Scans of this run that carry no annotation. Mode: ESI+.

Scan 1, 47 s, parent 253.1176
[
87.112 = 0.06
138.004 = 0.05
139.051 = 0.11
154.091 = 0.04
192.093 = 0.12
197.032 = 0.04
203.022 = 0.06
235.167 = 0.04
237.073 = 0.06
253.119 = 1.00
]

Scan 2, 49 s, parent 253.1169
[
101.059 = 0.06
125.030 = 0.05
139.048 = 0.17
153.091 = 0.07
189.074 = 0.08
217.094 = 0.05
234.925 = 0.06
237.072 = 0.07
251.169 = 0.06
253.120 = 1.00
]

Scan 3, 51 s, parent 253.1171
[
115.889 = 0.09
139.051 = 0.25
140.048 = 0.14
166.982 = 0.08
170.113 = 0.13
180.083 = 0.08
211.030 = 0.09
235.117 = 0.08
236.128 = 0.10
253.118 = 1.00
]

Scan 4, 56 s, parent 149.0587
[
105.033 = 0.43
149.060 = 1.00
]

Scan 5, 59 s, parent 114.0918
[
97.070 = 0.29
114.091 = 1.00
]

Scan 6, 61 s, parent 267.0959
[
105.037 = 0.64
145.068 = 0.75
149.084 = 0.55
162.024 = 0.70
192.106 = 0.55
197.115 = 1.00
203.067 = 0.75
222.163 = 0.59
232.118 = 0.64
247.208 = 0.61
]

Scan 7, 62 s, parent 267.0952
[
75.053 = 0.17
104.074 = 0.19
162.080 = 0.20
209.119 = 0.21
220.135 = 0.17
228.236 = 0.17
249.097 = 0.21
249.150 = 0.19
262.202 = 0.21
267.097 = 1.00
]

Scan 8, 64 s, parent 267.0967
[
99.049 = 0.11
135.115 = 0.16
157.071 = 0.07
164.018 = 0.11
209.111 = 0.10
231.079 = 0.11
231.136 = 0.14
243.996 = 0.12
249.059 = 0.07
267.098 = 1.00
]

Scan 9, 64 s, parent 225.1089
[
101.059 = 0.29
121.102 = 0.34
127.085 = 0.23
153.096 = 0.28
167.067 = 0.22
181.159 = 0.21
208.127 = 0.30
209.053 = 0.24
211.097 = 0.24
225.111 = 1.00
]

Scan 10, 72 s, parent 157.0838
[
111.105 = 0.12
115.904 = 0.09
132.082 = 0.19
137.081 = 0.05
138.957 = 0.23
138.991 = 0.31
139.074 = 0.28
141.092 = 0.43
157.085 = 1.00
]

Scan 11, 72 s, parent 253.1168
[
121.094 = 0.47
139.058 = 0.51
161.022 = 0.45
163.076 = 0.45
191.117 = 0.49
193.079 = 0.49
209.143 = 0.55
237.155 = 0.65
243.086 = 1.00
250.145 = 0.61
]

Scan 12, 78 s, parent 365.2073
[
99.046 = 0.11
105.036 = 0.12
135.025 = 0.14
146.063 = 0.13
167.071 = 0.20
188.072 = 1.00
190.078 = 0.14
205.097 = 0.50
208.062 = 0.12
280.132 = 0.16
]

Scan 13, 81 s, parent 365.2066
[
143.098 = 0.22
159.093 = 0.17
183.104 = 0.26
188.071 = 1.00
189.071 = 0.32
205.002 = 0.19
205.098 = 0.93
206.097 = 0.27
211.126 = 0.15
327.047 = 0.18
]

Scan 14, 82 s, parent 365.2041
[
117.095 = 0.11
125.095 = 0.12
144.084 = 0.12
146.063 = 0.24
159.095 = 0.13
188.072 = 1.00
189.074 = 0.23
205.098 = 1.00
206.103 = 0.15
219.120 = 0.13
]

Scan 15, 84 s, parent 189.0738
[
118.065 = 0.35
128.050 = 0.31
132.077 = 0.31
143.081 = 0.33
143.966 = 0.32
146.060 = 1.00
147.059 = 0.60
170.061 = 0.83
173.080 = 0.36
189.072 = 0.92
]

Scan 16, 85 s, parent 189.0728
[
115.052 = 0.22
118.069 = 0.20
119.083 = 0.18
125.987 = 0.16
133.099 = 0.22
144.076 = 0.19
146.062 = 1.00
170.065 = 0.20
171.072 = 0.26
173.113 = 0.18
]

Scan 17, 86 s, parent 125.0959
[
96.999 = 0.27
107.085 = 0.42
125.099 = 1.00
]

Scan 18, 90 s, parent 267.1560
[
132.976 = 0.28
149.096 = 0.13
161.136 = 0.16
171.016 = 0.36
173.153 = 0.15
183.097 = 0.30
203.138 = 0.23
231.101 = 0.27
249.149 = 0.18
267.156 = 1.00
]

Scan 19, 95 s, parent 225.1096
[
76.057 = 0.24
86.022 = 0.28
94.983 = 0.25
123.091 = 0.23
143.114 = 0.23
162.110 = 0.23
179.144 = 0.28
207.114 = 0.22
207.136 = 0.24
225.110 = 1.00
]

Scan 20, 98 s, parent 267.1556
[
158.104 = 0.16
165.096 = 0.22
185.131 = 0.16
189.128 = 0.15
192.092 = 0.15
207.028 = 0.13
209.076 = 0.16
249.097 = 0.16
249.145 = 0.20
267.158 = 1.00
]

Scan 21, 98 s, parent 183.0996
[
97.972 = 0.10
132.971 = 0.08
141.092 = 0.09
148.972 = 0.10
156.137 = 0.09
159.969 = 0.12
165.089 = 0.11
170.053 = 0.10
177.984 = 0.12
183.099 = 1.00
]

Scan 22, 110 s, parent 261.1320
[
93.064 = 0.22
95.095 = 0.16
119.086 = 0.16
155.103 = 0.14
163.086 = 0.19
181.028 = 0.17
182.091 = 0.16
233.066 = 0.16
255.142 = 0.20
261.129 = 1.00
]

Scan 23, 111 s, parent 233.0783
[
123.078 = 0.10
139.074 = 0.09
156.100 = 0.11
197.120 = 0.09
198.081 = 0.09
199.066 = 0.08
215.096 = 0.13
215.129 = 0.09
218.148 = 0.11
233.080 = 1.00
]

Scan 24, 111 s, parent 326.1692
[
107.051 = 0.15
156.074 = 0.15
165.111 = 0.16
208.156 = 0.18
213.098 = 0.13
226.081 = 0.15
247.123 = 0.29
264.172 = 0.14
307.114 = 0.26
326.170 = 1.00
]

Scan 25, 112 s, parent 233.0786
[
101.055 = 0.17
131.074 = 0.22
149.102 = 0.20
173.081 = 0.16
179.069 = 0.16
179.104 = 0.21
188.126 = 0.16
194.117 = 0.17
207.050 = 0.15
233.077 = 1.00
]

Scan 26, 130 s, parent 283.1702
[
114.078 = 0.71
133.097 = 0.76
137.057 = 0.76
154.063 = 0.78
165.080 = 0.67
213.130 = 0.89
221.164 = 0.64
270.096 = 0.69
271.873 = 1.00
272.024 = 0.64
]

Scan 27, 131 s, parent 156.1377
[
114.059 = 0.10
156.138 = 1.00
]

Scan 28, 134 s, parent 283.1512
[
148.110 = 0.23
191.105 = 0.23
197.128 = 0.43
201.082 = 0.34
222.139 = 0.30
229.097 = 0.23
246.153 = 0.23
265.145 = 0.25
267.155 = 0.31
283.151 = 1.00
]

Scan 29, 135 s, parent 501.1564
[
185.078 = 0.08
202.044 = 0.04
206.055 = 0.04
249.087 = 0.04
253.072 = 0.04
268.068 = 0.04
284.151 = 0.04
313.165 = 0.05
499.151 = 0.06
501.158 = 1.00
]

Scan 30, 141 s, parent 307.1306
[
109.066 = 0.28
109.103 = 0.26
156.132 = 0.27
177.124 = 0.29
190.132 = 0.27
203.129 = 0.34
222.085 = 0.36
278.124 = 0.26
290.197 = 0.46
307.128 = 1.00
]

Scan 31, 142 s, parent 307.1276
[
95.061 = 0.19
101.065 = 0.22
140.044 = 0.19
158.124 = 0.19
164.104 = 0.19
168.051 = 0.22
262.160 = 0.23
271.088 = 0.21
271.118 = 0.23
307.129 = 1.00
]

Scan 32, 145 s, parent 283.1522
[
111.076 = 0.29
125.062 = 0.36
128.969 = 0.38
140.053 = 0.55
184.077 = 0.33
185.108 = 0.31
189.129 = 0.34
207.105 = 0.45
265.147 = 0.55
283.152 = 1.00
]

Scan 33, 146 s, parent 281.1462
[
112.090 = 0.12
119.073 = 0.09
125.098 = 0.10
139.050 = 0.14
151.109 = 0.12
157.122 = 0.10
180.996 = 0.11
207.068 = 0.09
264.137 = 0.13
281.146 = 1.00
]

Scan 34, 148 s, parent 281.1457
[
99.043 = 0.13
114.093 = 0.13
127.036 = 0.12
139.049 = 0.41
219.138 = 0.16
237.106 = 0.13
238.097 = 0.17
264.095 = 0.13
266.105 = 0.17
281.149 = 1.00
]

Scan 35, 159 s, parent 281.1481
[
123.045 = 0.14
125.093 = 0.06
139.051 = 0.16
177.129 = 0.06
189.112 = 0.06
207.065 = 0.07
247.099 = 0.08
263.129 = 0.08
263.199 = 0.07
281.148 = 1.00
]

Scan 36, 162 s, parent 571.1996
[
167.070 = 0.11
181.049 = 1.00
181.096 = 0.15
182.054 = 0.23
219.100 = 0.17
234.161 = 0.10
325.161 = 0.13
343.101 = 0.20
344.101 = 0.19
449.662 = 0.10
]

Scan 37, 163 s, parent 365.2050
[
95.086 = 0.28
125.101 = 0.41
129.100 = 0.24
217.128 = 0.23
234.070 = 0.25
277.098 = 0.35
284.144 = 0.39
347.199 = 0.35
363.182 = 0.27
365.206 = 1.00
]

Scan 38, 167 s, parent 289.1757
[
98.978 = 0.23
99.021 = 0.23
118.081 = 0.26
130.048 = 0.26
147.075 = 0.27
186.076 = 0.23
243.168 = 0.23
266.944 = 0.26
271.203 = 0.24
289.180 = 1.00
]

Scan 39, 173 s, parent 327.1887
[
105.035 = 0.35
109.026 = 0.30
168.075 = 0.31
177.124 = 0.32
199.061 = 0.47
268.129 = 0.33
273.187 = 0.31
293.205 = 0.32
325.182 = 0.45
327.191 = 1.00
]

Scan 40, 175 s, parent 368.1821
[
117.093 = 0.52
123.050 = 0.55
146.108 = 0.62
199.091 = 0.73
236.138 = 1.00
251.156 = 0.56
253.066 = 0.55
335.211 = 0.62
349.178 = 0.86
351.221 = 0.67
]

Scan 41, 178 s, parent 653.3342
[
163.086 = 0.19
236.154 = 0.17
244.069 = 0.16
258.177 = 0.17
267.123 = 0.17
267.156 = 0.22
397.263 = 0.17
403.207 = 0.16
427.153 = 0.18
653.330 = 1.00
]

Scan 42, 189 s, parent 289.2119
[
170.154 = 1.00
171.158 = 0.13
289.213 = 0.70
]

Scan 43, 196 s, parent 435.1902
[
90.064 = 0.21
131.163 = 0.19
133.062 = 0.19
163.116 = 0.21
184.169 = 0.19
211.068 = 0.28
221.079 = 0.25
255.114 = 0.21
419.254 = 0.20
435.192 = 1.00
]

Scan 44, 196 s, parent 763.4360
[
158.101 = 0.04
184.170 = 0.91
185.171 = 0.19
287.233 = 1.00
288.233 = 0.15
309.216 = 0.06
360.134 = 0.04
435.185 = 0.04
474.160 = 0.04
585.352 = 0.04
]

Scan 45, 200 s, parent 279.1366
[
123.042 = 0.34
163.068 = 0.31
177.055 = 0.36
209.154 = 0.32
211.076 = 0.38
213.072 = 0.33
223.075 = 0.50
225.092 = 0.43
237.087 = 0.58
279.139 = 1.00
]

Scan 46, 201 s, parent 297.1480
[
99.046 = 0.22
107.049 = 0.23
165.068 = 0.20
193.130 = 0.22
237.091 = 0.31
251.111 = 0.21
278.144 = 0.23
286.076 = 0.20
295.168 = 0.25
297.150 = 1.00
]

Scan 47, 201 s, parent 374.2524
[
99.083 = 0.05
115.076 = 0.08
154.126 = 0.06
171.138 = 0.09
195.099 = 0.05
211.080 = 0.05
233.074 = 0.06
297.172 = 0.06
321.209 = 0.07
374.254 = 1.00
]

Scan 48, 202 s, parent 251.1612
[
85.076 = 0.10
123.085 = 0.07
123.118 = 0.08
150.102 = 0.07
169.125 = 0.07
204.093 = 0.09
211.134 = 0.08
215.155 = 0.07
229.080 = 0.11
251.162 = 1.00
]

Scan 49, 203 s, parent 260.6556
[
101.027 = 0.34
139.053 = 0.37
144.012 = 0.65
155.141 = 0.35
162.020 = 1.00
174.126 = 0.31
186.033 = 0.30
202.155 = 0.30
243.174 = 0.37
244.166 = 0.43
]

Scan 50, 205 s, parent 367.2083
[
97.038 = 0.19
166.082 = 0.16
183.102 = 0.22
219.137 = 0.24
251.124 = 0.38
267.154 = 0.33
309.172 = 0.16
365.132 = 0.18
365.194 = 0.28
367.210 = 1.00
]

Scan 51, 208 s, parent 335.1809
[
137.069 = 0.80
167.082 = 0.90
171.078 = 0.90
176.071 = 0.77
181.079 = 0.77
197.132 = 0.82
227.127 = 0.85
229.131 = 1.00
237.118 = 0.80
333.165 = 0.97
]

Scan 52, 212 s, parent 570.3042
[
101.057 = 0.14
139.038 = 0.14
184.075 = 1.00
230.156 = 0.15
349.153 = 0.13
375.097 = 0.13
401.176 = 0.13
449.273 = 0.15
567.299 = 0.14
570.307 = 0.59
]

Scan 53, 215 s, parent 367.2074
[
93.079 = 0.25
123.078 = 0.38
126.099 = 0.25
183.104 = 0.45
197.075 = 0.25
219.096 = 0.25
282.127 = 0.23
291.169 = 0.24
365.195 = 0.86
367.209 = 1.00
]

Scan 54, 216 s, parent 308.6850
[
107.048 = 0.33
116.016 = 0.41
131.050 = 0.41
162.024 = 0.52
193.084 = 0.25
193.123 = 0.29
203.143 = 0.27
291.193 = 0.59
300.178 = 0.28
307.167 = 1.00
]

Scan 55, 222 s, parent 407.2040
[
146.118 = 0.17
168.144 = 0.17
242.177 = 0.17
247.117 = 0.24
251.126 = 0.69
252.131 = 0.18
313.176 = 0.17
405.221 = 0.18
405.272 = 0.17
407.203 = 1.00
]

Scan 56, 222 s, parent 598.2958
[
133.088 = 0.33
181.045 = 0.48
184.071 = 1.00
246.123 = 0.40
259.237 = 0.34
345.182 = 0.43
522.942 = 0.55
596.281 = 0.42
596.365 = 0.35
598.292 = 0.68
]

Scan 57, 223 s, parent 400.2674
[
99.081 = 0.12
136.084 = 0.08
145.050 = 0.13
147.049 = 0.08
170.113 = 0.08
197.155 = 0.15
368.237 = 0.09
383.239 = 0.09
398.243 = 0.14
400.271 = 1.00
]

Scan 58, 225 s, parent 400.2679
[
101.063 = 0.17
143.072 = 0.16
163.150 = 0.17
197.156 = 0.27
229.143 = 0.16
233.040 = 0.16
303.138 = 0.16
347.234 = 0.28
383.164 = 0.16
400.271 = 1.00
]

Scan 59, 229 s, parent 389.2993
[
107.088 = 0.13
122.028 = 0.22
229.092 = 0.14
286.239 = 1.00
287.242 = 0.25
288.235 = 0.12
329.211 = 0.12
335.219 = 0.13
387.242 = 0.13
389.302 = 0.25
]

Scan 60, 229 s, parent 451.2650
[
114.882 = 0.22
122.029 = 0.22
138.130 = 0.22
183.098 = 0.27
311.191 = 0.26
431.228 = 0.39
433.176 = 0.22
449.250 = 0.59
449.280 = 0.33
451.267 = 1.00
]

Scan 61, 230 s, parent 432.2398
[
111.044 = 0.23
149.132 = 0.19
239.181 = 0.17
251.202 = 0.19
293.178 = 0.16
293.210 = 0.18
311.224 = 0.20
377.226 = 0.20
397.287 = 0.18
432.242 = 1.00
]

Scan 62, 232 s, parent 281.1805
[
95.088 = 0.79
99.078 = 1.00
101.061 = 0.98
173.097 = 0.40
175.152 = 0.50
245.164 = 0.53
258.182 = 0.45
263.198 = 0.53
266.137 = 0.48
281.178 = 0.77
]

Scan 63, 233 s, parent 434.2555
[
123.021 = 0.17
161.093 = 0.15
213.150 = 0.18
217.194 = 0.26
251.160 = 0.18
277.216 = 0.31
313.237 = 0.15
379.255 = 0.20
432.241 = 0.21
434.259 = 1.00
]

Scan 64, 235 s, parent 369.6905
[
104.105 = 0.27
125.004 = 0.16
140.962 = 0.16
184.073 = 1.00
188.122 = 0.18
237.167 = 0.15
256.155 = 0.16
258.113 = 0.15
269.151 = 0.15
281.169 = 0.24
]

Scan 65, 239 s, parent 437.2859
[
130.053 = 0.14
167.066 = 0.14
194.094 = 0.14
203.056 = 0.12
251.091 = 0.12
335.143 = 0.13
419.275 = 0.20
435.235 = 0.15
435.274 = 0.32
437.289 = 1.00
]

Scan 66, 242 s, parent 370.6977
[
99.079 = 0.20
104.109 = 0.30
116.020 = 0.16
171.119 = 0.15
184.074 = 1.00
213.166 = 0.39
253.195 = 0.50
254.195 = 0.14
351.164 = 0.24
370.701 = 0.18
]

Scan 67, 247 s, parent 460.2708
[
213.112 = 0.22
217.152 = 0.20
221.152 = 0.25
227.129 = 0.54
261.108 = 0.28
265.144 = 0.28
425.248 = 0.23
443.264 = 0.21
445.245 = 0.48
460.271 = 1.00
]

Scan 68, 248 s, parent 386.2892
[
85.027 = 0.05
144.101 = 0.03
161.062 = 0.03
189.111 = 0.04
189.160 = 0.07
207.173 = 0.06
309.204 = 0.04
351.219 = 0.04
384.211 = 0.04
386.290 = 1.00
]

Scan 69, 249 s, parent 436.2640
[
123.080 = 0.70
129.086 = 0.68
139.081 = 0.70
147.125 = 0.78
165.090 = 0.68
167.069 = 0.70
176.110 = 0.78
197.128 = 1.00
202.089 = 0.76
434.228 = 0.76
]

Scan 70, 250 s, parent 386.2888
[
93.071 = 0.21
101.061 = 0.29
124.119 = 0.20
222.098 = 0.20
243.160 = 0.20
293.198 = 0.24
294.086 = 0.21
325.196 = 0.21
384.276 = 0.55
386.289 = 1.00
]

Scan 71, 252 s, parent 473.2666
[
99.080 = 0.35
179.047 = 0.34
189.121 = 0.32
227.130 = 0.40
227.172 = 0.31
295.210 = 0.34
304.143 = 0.37
456.248 = 0.37
457.228 = 0.41
473.266 = 1.00
]

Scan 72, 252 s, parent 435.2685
[
175.092 = 0.17
235.181 = 0.13
291.197 = 0.13
347.220 = 0.11
354.210 = 0.12
398.224 = 0.25
417.262 = 0.20
433.218 = 0.15
433.257 = 0.12
435.270 = 1.00
]

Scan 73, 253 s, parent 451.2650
[
137.133 = 0.16
195.085 = 0.15
209.114 = 0.18
214.152 = 0.15
241.172 = 0.19
284.129 = 0.19
431.240 = 0.23
449.165 = 0.16
449.255 = 0.36
451.271 = 1.00
]

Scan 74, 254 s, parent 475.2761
[
162.022 = 0.25
179.050 = 1.00
179.141 = 0.33
197.160 = 0.44
268.156 = 0.26
301.167 = 0.29
457.284 = 0.44
459.269 = 0.36
473.265 = 0.38
475.283 = 0.79
]

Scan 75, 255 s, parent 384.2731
[
85.028 = 0.24
99.042 = 0.17
181.125 = 0.14
184.075 = 0.17
196.172 = 0.15
223.171 = 0.21
231.084 = 0.15
347.219 = 0.20
376.755 = 0.15
384.277 = 1.00
]

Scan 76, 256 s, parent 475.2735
[
97.066 = 0.37
109.101 = 0.54
162.024 = 0.47
179.046 = 1.00
209.157 = 0.37
279.232 = 0.44
297.236 = 0.44
423.273 = 0.42
443.265 = 0.46
455.269 = 0.50
]

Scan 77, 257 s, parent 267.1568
[
85.063 = 0.21
99.077 = 0.20
107.087 = 0.26
119.084 = 0.20
125.102 = 0.26
141.088 = 0.20
162.101 = 0.23
202.110 = 0.23
251.203 = 0.17
267.155 = 1.00
]

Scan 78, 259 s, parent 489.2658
[
179.101 = 0.59
227.130 = 0.49
227.160 = 0.42
245.135 = 0.95
260.159 = 0.38
301.170 = 1.00
471.219 = 0.46
472.258 = 0.62
487.235 = 0.50
489.268 = 0.79
]

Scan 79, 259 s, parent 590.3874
[
142.120 = 0.18
159.077 = 0.19
173.139 = 0.18
227.131 = 0.30
310.149 = 0.19
327.162 = 0.20
383.732 = 0.19
476.148 = 0.19
553.321 = 0.21
590.392 = 1.00
]

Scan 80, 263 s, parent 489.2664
[
159.117 = 0.37
227.127 = 0.97
228.134 = 0.30
245.138 = 1.00
246.144 = 0.34
301.161 = 0.64
453.247 = 0.64
471.261 = 0.52
473.259 = 0.29
487.226 = 0.29
]

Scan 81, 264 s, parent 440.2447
[
141.128 = 0.17
145.095 = 0.16
159.116 = 0.17
161.130 = 0.16
184.075 = 0.17
203.149 = 0.16
273.218 = 0.14
319.227 = 0.24
394.228 = 0.15
440.247 = 1.00
]

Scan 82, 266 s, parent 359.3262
[
85.030 = 0.24
184.072 = 0.27
189.121 = 0.30
205.153 = 0.35
213.110 = 0.30
229.110 = 0.27
254.095 = 0.25
307.215 = 0.29
314.271 = 0.62
359.326 = 1.00
]

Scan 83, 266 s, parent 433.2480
[
109.029 = 0.30
137.095 = 0.28
139.051 = 0.41
189.114 = 0.30
227.128 = 0.32
245.139 = 0.32
397.228 = 0.61
399.226 = 0.43
431.274 = 0.77
433.254 = 1.00
]

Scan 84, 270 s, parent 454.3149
[
109.091 = 0.20
184.112 = 0.24
227.128 = 0.35
281.177 = 0.25
294.165 = 0.19
342.127 = 0.20
352.214 = 0.22
439.228 = 0.51
452.278 = 0.19
454.316 = 1.00
]

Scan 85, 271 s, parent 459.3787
[
89.047 = 0.21
197.213 = 0.20
213.115 = 0.24
227.133 = 0.28
338.303 = 0.26
356.319 = 0.98
357.320 = 0.39
425.269 = 0.26
439.236 = 0.32
459.381 = 1.00
]

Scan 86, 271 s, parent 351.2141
[
99.045 = 0.14
181.130 = 0.16
184.045 = 0.17
205.119 = 0.14
333.304 = 0.16
335.171 = 0.15
337.125 = 0.16
340.677 = 0.17
349.202 = 0.16
351.211 = 1.00
]

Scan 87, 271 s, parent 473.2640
[
134.110 = 0.32
162.022 = 0.40
263.131 = 0.40
455.214 = 0.35
455.274 = 0.38
456.237 = 0.43
456.275 = 0.51
471.302 = 0.50
471.361 = 0.45
473.269 = 1.00
]

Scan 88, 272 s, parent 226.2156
[
91.046 = 0.09
99.043 = 0.10
127.076 = 0.09
149.060 = 0.12
159.132 = 0.10
191.108 = 0.10
194.087 = 0.10
209.154 = 0.09
209.177 = 0.09
226.216 = 1.00
]

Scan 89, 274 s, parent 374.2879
[
85.028 = 0.18
127.096 = 0.05
145.050 = 0.09
173.137 = 0.05
195.177 = 0.08
201.128 = 0.06
315.205 = 0.08
363.206 = 0.05
367.232 = 0.06
374.289 = 1.00
]

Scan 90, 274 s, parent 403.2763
[
162.022 = 0.19
178.074 = 0.29
209.119 = 0.24
209.195 = 0.33
226.216 = 1.00
227.220 = 0.60
270.242 = 0.35
358.198 = 0.20
387.246 = 0.35
403.279 = 0.41
]

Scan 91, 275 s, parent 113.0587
[
113.029 = 0.19
113.059 = 1.00
]

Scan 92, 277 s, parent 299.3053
[
95.080 = 0.08
97.097 = 0.08
148.064 = 0.06
165.162 = 0.10
183.170 = 0.08
240.233 = 1.00
241.186 = 0.07
241.235 = 0.20
281.228 = 0.07
299.305 = 0.43
]

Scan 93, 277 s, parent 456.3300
[
85.024 = 0.17
127.108 = 0.15
169.101 = 0.16
175.094 = 0.14
233.176 = 0.15
249.159 = 0.16
437.279 = 0.16
445.756 = 0.18
454.337 = 0.13
456.329 = 1.00
]

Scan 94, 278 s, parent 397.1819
[
125.097 = 0.11
169.122 = 0.09
170.121 = 0.11
190.091 = 0.15
221.058 = 0.10
281.198 = 0.10
359.258 = 0.15
377.253 = 0.10
379.205 = 0.16
397.180 = 1.00
]

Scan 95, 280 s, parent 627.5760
[
183.142 = 0.05
213.127 = 0.04
240.231 = 1.00
241.233 = 0.23
242.232 = 0.04
333.247 = 0.03
343.295 = 0.44
344.294 = 0.12
345.168 = 0.04
365.272 = 0.04
]

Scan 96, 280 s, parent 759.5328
[
240.232 = 1.00
241.235 = 0.21
307.273 = 0.04
343.074 = 0.03
343.237 = 0.03
343.296 = 0.60
344.297 = 0.18
345.298 = 0.04
365.278 = 0.12
757.460 = 0.03
]

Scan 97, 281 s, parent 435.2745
[
140.056 = 0.08
167.115 = 0.10
207.137 = 0.09
227.129 = 0.13
247.142 = 0.11
333.213 = 0.10
399.235 = 0.12
433.256 = 0.26
433.714 = 0.08
435.274 = 1.00
]

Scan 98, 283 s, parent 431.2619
[
155.104 = 0.71
183.119 = 0.88
219.141 = 0.69
372.191 = 0.67
377.268 = 0.73
384.189 = 0.73
396.287 = 0.84
414.274 = 0.92
415.226 = 1.00
429.279 = 0.73
]

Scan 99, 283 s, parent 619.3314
[
227.127 = 0.39
235.108 = 0.41
395.208 = 0.35
397.236 = 0.52
413.220 = 0.38
415.226 = 1.00
427.222 = 0.48
601.313 = 0.53
617.314 = 0.35
617.365 = 0.80
]

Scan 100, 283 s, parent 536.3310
[
124.088 = 0.39
184.073 = 1.00
221.093 = 0.40
419.240 = 0.40
518.322 = 0.68
519.329 = 0.37
533.301 = 0.47
533.341 = 0.50
534.313 = 0.40
536.326 = 0.50
]

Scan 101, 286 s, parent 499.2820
[
227.163 = 0.26
233.088 = 0.33
251.132 = 0.26
271.093 = 0.30
285.224 = 0.35
295.235 = 0.26
303.239 = 0.35
318.692 = 0.28
385.263 = 0.32
499.283 = 1.00
]

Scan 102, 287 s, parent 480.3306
[
137.095 = 0.23
155.111 = 0.21
173.155 = 0.27
219.138 = 0.23
231.225 = 0.21
293.738 = 0.22
379.298 = 0.24
385.236 = 0.22
478.323 = 0.24
480.331 = 1.00
]

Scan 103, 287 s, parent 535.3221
[
104.108 = 0.38
184.072 = 0.59
267.158 = 0.23
335.176 = 0.24
419.227 = 0.30
501.325 = 0.23
518.323 = 0.29
519.325 = 0.29
533.308 = 0.31
535.323 = 1.00
]

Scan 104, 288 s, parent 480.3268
[
183.141 = 0.34
203.101 = 0.37
208.098 = 0.36
239.121 = 0.34
286.226 = 0.32
319.143 = 0.36
322.149 = 0.34
357.241 = 0.33
445.323 = 0.38
480.327 = 1.00
]

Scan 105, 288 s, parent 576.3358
[
167.109 = 0.67
213.164 = 0.68
272.208 = 0.98
337.219 = 1.00
355.210 = 0.77
369.158 = 0.65
379.200 = 0.85
559.315 = 0.68
573.266 = 0.70
574.271 = 0.68
]

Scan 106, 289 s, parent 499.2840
[
109.100 = 0.26
140.053 = 0.27
161.136 = 0.41
303.236 = 0.38
340.217 = 0.30
385.239 = 0.28
481.277 = 0.46
482.278 = 0.27
497.239 = 0.36
499.284 = 1.00
]

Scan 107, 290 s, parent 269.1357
[
111.063 = 0.09
164.056 = 0.08
166.080 = 0.07
205.162 = 0.08
225.148 = 0.07
239.122 = 0.09
258.123 = 0.08
267.084 = 0.08
267.158 = 0.08
269.138 = 1.00
]

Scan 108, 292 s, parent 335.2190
[
165.088 = 0.13
198.153 = 0.13
255.175 = 0.13
263.102 = 0.15
293.195 = 0.14
299.251 = 0.14
301.232 = 0.15
315.656 = 0.14
319.281 = 0.19
335.216 = 1.00
]

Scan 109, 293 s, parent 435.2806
[
189.114 = 0.33
192.111 = 0.37
229.109 = 0.42
234.125 = 0.44
245.070 = 0.40
334.275 = 1.00
415.257 = 0.43
417.279 = 0.60
433.226 = 0.51
433.261 = 0.64
]

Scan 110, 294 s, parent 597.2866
[
109.067 = 0.18
143.105 = 0.24
184.075 = 0.40
207.133 = 0.23
227.127 = 0.20
326.667 = 0.18
409.190 = 0.18
595.307 = 0.28
595.323 = 0.28
597.280 = 1.00
]

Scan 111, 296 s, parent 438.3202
[
94.031 = 0.17
99.065 = 0.17
125.064 = 0.21
192.120 = 0.17
193.121 = 0.29
320.292 = 0.29
334.276 = 0.32
403.245 = 0.20
436.276 = 0.30
438.320 = 1.00
]

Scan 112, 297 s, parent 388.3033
[
109.099 = 0.22
111.079 = 0.37
187.137 = 0.27
229.146 = 0.32
265.129 = 0.27
316.158 = 0.23
351.149 = 0.33
369.162 = 0.23
386.299 = 0.25
388.309 = 1.00
]

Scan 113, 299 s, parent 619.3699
[
193.123 = 0.37
211.085 = 0.28
227.126 = 0.53
481.275 = 0.32
584.310 = 0.28
599.300 = 0.30
599.337 = 0.30
616.335 = 0.34
617.367 = 0.78
619.369 = 1.00
]

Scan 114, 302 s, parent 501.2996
[
123.118 = 0.38
171.101 = 0.21
173.117 = 0.21
189.165 = 0.26
221.102 = 0.21
233.096 = 0.20
305.249 = 0.26
398.279 = 0.22
408.255 = 0.21
501.298 = 1.00
]

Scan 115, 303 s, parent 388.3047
[
85.026 = 0.10
109.100 = 0.11
145.051 = 0.23
212.110 = 0.12
250.087 = 0.12
329.232 = 0.15
342.291 = 0.13
352.290 = 0.11
371.203 = 0.15
388.306 = 1.00
]

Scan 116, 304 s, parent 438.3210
[
99.084 = 0.05
163.112 = 0.08
179.110 = 0.05
229.141 = 0.05
242.183 = 0.05
309.172 = 0.05
336.290 = 0.12
369.235 = 0.05
418.243 = 0.05
438.321 = 1.00
]

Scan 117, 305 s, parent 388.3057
[
145.051 = 0.08
175.097 = 0.08
179.144 = 0.09
221.150 = 0.09
225.112 = 0.08
342.291 = 0.11
353.249 = 0.11
371.233 = 0.08
373.360 = 0.08
388.304 = 1.00
]

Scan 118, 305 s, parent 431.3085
[
133.065 = 0.16
144.014 = 0.09
156.109 = 0.09
254.249 = 1.00
255.250 = 0.23
297.134 = 0.26
298.273 = 0.17
299.277 = 0.09
333.245 = 0.09
337.175 = 0.09
]

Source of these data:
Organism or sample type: Homo sapiens
Acquired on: maXis
Run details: time: Week 12; method: reverse phase C18, positive ESI, Maxis Impact II; material: skin swab, armpit; clinical group: healthy
Study: Lululemon clothes study
